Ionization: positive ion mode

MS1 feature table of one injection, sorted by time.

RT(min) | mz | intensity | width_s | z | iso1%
15.26 | 562.531 | 4.2e1 | 12 | - | -
15.26 | 610.628 | 3.1e1 | 5 | - | -
15.26 | 648.654 | 2.4e1 | 2 | - | -
15.26 | 601.557 | 1.2e1 | 7 | - | -
15.26 | 541.565 | 1.1e1 | 5 | - | -
15.26 | 109.519 | 1.1e1 | 4 | - | -
15.27 | 602.574 | 3.1e1 | 5 | - | -
15.27 | 581.583 | 2.2e1 | 14 | - | -
15.27 | 113.518 | 1.9e1 | 15 | - | -
15.27 | 665.665 | 1.7e1 | 4 | - | -
15.27 | 497.491 | 1.6e1 | 4 | - | -
15.27 | 715.207 | 1.5e1 | 5 | - | -
15.27 | 125.976 | 1.3e1 | 4 | - | -
15.27 | 573.519 | 1.2e1 | 8 | - | -
15.27 | 182.196 | 1.1e1 | 4 | - | -
15.27 | 456.457 | 9.1e0 | 4 | - | -
15.28 | 524.514 | 4.4e1 | 10 | - | -
15.28 | 620.611 | 3.7e1 | 11 | - | -
15.28 | 494.470 | 2.5e1 | 7 | - | -
15.28 | 506.469 | 2.4e1 | 8 | - | -
15.28 | 532.497 | 2.3e1 | 6 | - | -
15.28 | 546.510 | 2.2e1 | 6 | - | -
15.28 | 642.600 | 2.0e1 | 4 | - | -
15.28 | 628.583 | 2.0e1 | 3 | - | -
15.28 | 637.635 | 1.9e1 | 8 | - | -
15.28 | 302.899 | 1.4e1 | 11 | - | -
15.29 | 618.598 | 3.3e1 | 19 | 1 | 45
15.29 | 636.652 | 3.2e1 | 5 | - | -
15.29 | 553.551 | 2.2e1 | 14 | - | -
15.29 | 674.651 | 2.0e1 | 11 | - | -
15.29 | 586.533 | 1.9e1 | 6 | - | -
15.29 | 137.971 | 1.4e1 | 4 | - | -
15.30 | 574.534 | 3.3e1 | 5 | - | -
15.30 | 563.538 | 2.1e1 | 10 | - | -
15.30 | 603.412 | 2.1e1 | 5 | - | -
15.30 | 579.553 | 2.1e1 | 3 | - | -
15.30 | 544.490 | 2.1e1 | 5 | - | -
15.30 | 519.465 | 1.7e1 | 4 | - | -
15.30 | 523.504 | 1.6e1 | 10 | - | -
15.30 | 102.130 | 1.4e1 | 8 | - | -
15.31 | 550.529 | 5.1e1 | 4 | - | -
15.31 | 576.548 | 4.1e1 | 14 | - | -
15.31 | 508.484 | 2.8e1 | 6 | - | -
15.31 | 658.631 | 2.6e1 | 4 | - | -
15.31 | 313.906 | 1.7e1 | 5 | - | -
15.31 | 569.595 | 1.3e1 | 6 | - | -
15.31 | 645.610 | 1.2e1 | 7 | - | -
15.32 | 638.653 | 2.9e1 | 6 | - | -
15.32 | 539.532 | 2.1e1 | 3 | - | -
15.32 | 422.348 | 1.3e1 | 4 | - | -
15.32 | 735.500 | 1.0e1 | 6 | - | -
15.33 | 564.555 | 4.9e1 | 4 | 1 | 52
15.33 | 536.511 | 4.6e1 | 4 | - | -
15.33 | 453.785 | 4.5e1 | 8 | - | -
15.33 | 578.570 | 4.3e1 | 16 | - | -
15.33 | 142.993 | 4.2e1 | 6 | - | -
15.33 | 540.551 | 3.2e1 | 12 | - | -
15.33 | 100.960 | 2.4e1 | 14 | - | -
15.33 | 413.273 | 2.3e1 | 6 | - | -
15.33 | 584.514 | 1.3e1 | 5 | - | -
15.33 | 701.678 | 1.0e1 | 5 | - | -
15.34 | 632.607 | 3.5e1 | 13 | - | -
15.34 | 616.587 | 3.0e1 | 9 | - | -
15.34 | 551.543 | 2.8e1 | 9 | - | -
15.34 | 534.511 | 2.8e1 | 5 | - | -
15.34 | 558.500 | 2.2e1 | 9 | - | -
15.34 | 117.959 | 2.2e1 | 6 | - | -
15.34 | 567.559 | 2.1e1 | 4 | - | -
15.34 | 528.554 | 1.8e1 | 4 | - | -
15.34 | 666.677 | 1.6e1 | 3 | - | -
15.34 | 661.657 | 1.6e1 | 6 | - | -
15.34 | 677.669 | 1.5e1 | 4 | - | -
15.34 | 527.536 | 1.4e1 | 8 | - | -
15.34 | 102.096 | 9.2e0 | 5 | - | -
15.35 | 561.130 | 2.4e1 | 4 | - | -
15.35 | 621.617 | 2.0e1 | 5 | - | -
15.35 | 492.464 | 1.6e1 | 4 | - | -
15.35 | 615.566 | 1.6e1 | 5 | - | -
15.36 | 223.990 | 4.6e1 | 28 | - | -
15.36 | 596.610 | 3.8e1 | 7 | - | -
15.36 | 560.517 | 3.2e1 | 12 | - | -
15.36 | 651.671 | 2.0e1 | 4 | - | -
15.36 | 614.557 | 1.9e1 | 8 | - | -
15.36 | 111.278 | 1.2e1 | 7 | - | -
15.36 | 726.700 | 1.0e1 | 4 | - | -
15.36 | 456.444 | 1.0e1 | 5 | - | -
15.36 | 588.563 | 2.8e1 | 5 | - | -
15.36 | 690.680 | 2.7e1 | 6 | - | -
15.36 | 688.687 | 1.9e1 | 6 | - | -
15.36 | 619.609 | 1.9e1 | 4 | - | -
15.36 | 514.532 | 1.9e1 | 6 | - | -
15.36 | 927.238 | 1.8e1 | 3 | - | -
15.36 | 183.966 | 1.8e1 | 7 | - | -
15.36 | 684.661 | 1.5e1 | 5 | - | -
15.36 | 105.957 | 1.2e1 | 7 | - | -
15.37 | 592.577 | 4.3e1 | 4 | 1 | 55
15.37 | 590.568 | 4.2e1 | 8 | - | -
15.37 | 510.498 | 3.9e1 | 8 | - | -
15.37 | 551.532 | 3.0e1 | 5 | - | -
15.37 | 428.313 | 1.9e1 | 5 | - | -
15.37 | 482.471 | 1.8e1 | 5 | - | -
15.37 | 603.567 | 1.5e1 | 5 | - | -
15.37 | 163.992 | 1.3e1 | 7 | - | -
15.37 | 226.955 | 1.3e1 | 5 | - | -
15.38 | 648.636 | 3.6e1 | 6 | - | -
15.38 | 284.915 | 3.4e1 | 4 | - | -
15.38 | 215.885 | 9.9e0 | 3 | - | -
15.39 | 580.577 | 4.5e1 | 5 | - | -
15.39 | 610.620 | 3.8e1 | 5 | - | -
15.39 | 542.558 | 2.3e1 | 6 | - | -
15.39 | 630.585 | 2.2e1 | 4 | - | -
15.39 | 428.302 | 2.1e1 | 6 | - | -
15.39 | 511.508 | 2.0e1 | 10 | - | -
15.39 | 182.193 | 1.7e1 | 4 | - | -
15.39 | 470.466 | 1.4e1 | 5 | - | -
15.39 | 573.527 | 1.2e1 | 8 | - | -
15.40 | 594.592 | 5.0e1 | 20 | - | -
15.40 | 525.512 | 2.0e1 | 5 | - | -
15.40 | 631.602 | 1.3e1 | 4 | - | -
15.41 | 636.640 | 4.2e1 | 23 | - | -
15.41 | 644.614 | 3.1e1 | 11 | - | -
15.41 | 678.695 | 2.7e1 | 4 | - | -
15.41 | 532.482 | 2.2e1 | 3 | - | -
15.41 | 633.614 | 2.0e1 | 8 | - | -
15.41 | 109.521 | 1.1e1 | 11 | - | -
15.42 | 383.279 | 5.0e1 | 5 | - | -
15.42 | 604.588 | 4.3e1 | 16 | - | -
15.42 | 568.577 | 4.1e1 | 12 | - | -
15.42 | 548.519 | 3.6e1 | 3 | - | -
15.42 | 602.568 | 3.3e1 | 6 | - | -
15.42 | 600.569 | 2.2e1 | 7 | - | -
15.42 | 544.497 | 2.0e1 | 9 | - | -
15.42 | 422.353 | 1.9e1 | 5 | - | -
15.42 | 354.934 | 9.8e0 | 8 | - | -
15.42 | 624.654 | 4.0e1 | 7 | - | -
15.42 | 589.555 | 2.6e1 | 5 | - | -
15.42 | 694.726 | 1.5e1 | 4 | - | -
15.42 | 436.380 | 1.4e1 | 4 | - | -
15.42 | 185.992 | 1.1e1 | 3 | - | -
15.43 | 650.657 | 3.6e1 | 9 | - | -
15.43 | 506.475 | 3.1e1 | 14 | - | -
15.43 | 660.643 | 3.0e1 | 12 | - | -
15.43 | 114.016 | 2.5e1 | 14 | - | -
15.43 | 553.556 | 2.2e1 | 3 | - | -
15.43 | 146.987 | 2.1e1 | 5 | - | -
15.43 | 587.532 | 1.6e1 | 5 | - | -
15.43 | 617.590 | 1.4e1 | 4 | - | -
15.43 | 112.965 | 1.2e1 | 4 | - | -
15.43 | 613.533 | 1.1e1 | 3 | - | -
15.43 | 240.891 | 1.1e1 | 5 | - | -
15.44 | 634.628 | 5.2e1 | 10 | - | -
15.44 | 515.354 | 2.6e1 | 11 | - | -
15.44 | 484.492 | 2.0e1 | 6 | - | -
15.44 | 535.506 | 1.7e1 | 5 | - | -
15.44 | 286.907 | 1.7e1 | 5 | - | -
15.44 | 559.491 | 1.2e1 | 5 | - | -
15.44 | 183.970 | 1.2e1 | 4 | - | -
15.44 | 313.275 | 1.1e1 | 4 | - | -
15.45 | 117.964 | 3.0e1 | 9 | - | -
15.45 | 674.659 | 3.0e1 | 9 | - | -
15.45 | 567.571 | 2.8e1 | 7 | - | -
15.45 | 546.506 | 2.7e1 | 5 | - | -
15.45 | 555.556 | 2.4e1 | 5 | - | -
15.45 | 541.562 | 1.9e1 | 8 | - | -
15.45 | 492.457 | 1.7e1 | 10 | - | -
15.45 | 693.601 | 1.5e1 | 4 | - | -
15.45 | 521.493 | 1.4e1 | 8 | - | -
15.45 | 124.967 | 1.3e1 | 8 | - | -
15.46 | 592.583 | 5.1e1 | 19 | - | -
15.46 | 606.593 | 4.6e1 | 9 | - | -
15.46 | 223.987 | 3.9e1 | 13 | - | -
15.46 | 142.990 | 3.8e1 | 5 | - | -
15.46 | 630.598 | 3.2e1 | 3 | - | -
15.46 | 686.664 | 2.0e1 | 7 | - | -
15.46 | 441.297 | 1.8e1 | 4 | - | -
15.46 | 533.485 | 1.7e1 | 4 | - | -
15.47 | 594.599 | 4.0e1 | 5 | - | -
15.47 | 676.667 | 2.8e1 | 5 | - | -
15.47 | 113.966 | 2.6e1 | 10 | - | -
15.47 | 215.128 | 1.5e1 | 15 | - | -
15.47 | 691.687 | 1.1e1 | 7 | - | -
15.47 | 574.533 | 4.2e1 | 11 | - | -
15.47 | 565.546 | 3.2e1 | 8 | - | -
15.47 | 702.699 | 1.9e1 | 4 | - | -
15.47 | 715.204 | 1.3e1 | 3 | - | -
15.47 | 105.955 | 1.1e1 | 7 | - | -
15.47 | 657.604 | 9.3e0 | 5 | - | -
15.48 | 566.568 | 5.0e1 | 20 | - | -
15.48 | 588.552 | 3.6e1 | 7 | - | -
15.48 | 664.670 | 3.3e1 | 16 | - | -
15.48 | 384.275 | 2.4e1 | 4 | - | -
15.48 | 684.641 | 2.4e1 | 7 | - | -
15.48 | 572.508 | 2.3e1 | 6 | - | -
15.48 | 601.552 | 2.0e1 | 4 | - | -
15.48 | 661.650 | 1.7e1 | 9 | - | -
15.48 | 500.509 | 1.6e1 | 8 | - | -
15.48 | 158.962 | 1.4e1 | 3 | - | -
15.49 | 245.880 | 2.2e1 | 3 | - | -
15.49 | 113.516 | 2.0e1 | 11 | - | -
15.49 | 677.684 | 1.9e1 | 4 | - | -
